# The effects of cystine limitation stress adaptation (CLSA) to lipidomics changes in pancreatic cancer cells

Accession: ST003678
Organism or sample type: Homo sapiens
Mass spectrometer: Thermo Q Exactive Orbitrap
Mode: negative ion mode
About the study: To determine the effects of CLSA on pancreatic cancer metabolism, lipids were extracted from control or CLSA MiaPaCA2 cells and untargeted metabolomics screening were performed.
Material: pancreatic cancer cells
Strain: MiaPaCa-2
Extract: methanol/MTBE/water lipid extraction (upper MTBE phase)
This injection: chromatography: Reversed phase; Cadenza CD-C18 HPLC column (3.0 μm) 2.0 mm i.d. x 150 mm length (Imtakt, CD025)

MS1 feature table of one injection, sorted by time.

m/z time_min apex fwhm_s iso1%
313.1661 6.54 4.6e4 39 -
269.1033 6.59 1.3e5 24 -
233.1035 6.59 1.2e5 56 -
445.2087 6.59 1.0e5 21 -
231.1242 6.59 9.8e4 37 -
219.0879 6.59 9.6e4 47 -
599.3217 6.59 8.3e4 16 -
230.9866 6.59 8.1e4 49 -
431.2293 6.59 6.6e4 35 -
297.1347 6.59 6.6e4 52 -
159.0083 6.59 6.5e4 19 -
577.2873 6.59 6.3e4 19 -
299.1866 6.59 6.2e4 22 -
306.1279 6.59 6.0e4 34 -
327.1274 6.63 4.8e5 20 -
159.9765 6.63 3.0e5 26 -
373.1510 6.63 1.6e5 25 -
375.1302 6.63 1.2e5 38 -
476.8770 6.63 1.2e5 26 -
299.1502 6.63 1.2e5 25 -
290.2492 6.63 1.1e5 12 -
459.2242 6.63 1.0e5 18 -
444.9732 6.63 9.2e4 14 -
313.2753 6.63 8.6e4 12 -
524.2997 6.63 7.8e4 21 -
376.1704 6.63 7.5e4 12 -
160.9365 6.63 7.3e4 25 -
260.1221 6.63 7.1e4 12 -
440.1779 6.63 7.1e4 18 -
194.9250 6.63 7.0e4 26 -
241.1813 6.63 6.8e4 23 -
259.1551 6.63 6.5e4 19 -
227.2022 6.68 4.1e5 18 -
273.2072 6.68 2.0e5 18 -
291.1088 6.68 1.1e5 40 -
336.2548 6.68 1.0e5 16 -
465.2352 6.68 9.8e4 15 -
319.1040 6.68 8.8e4 18 -
149.0253 6.68 8.7e4 36 -
461.2397 6.68 8.7e4 29 -
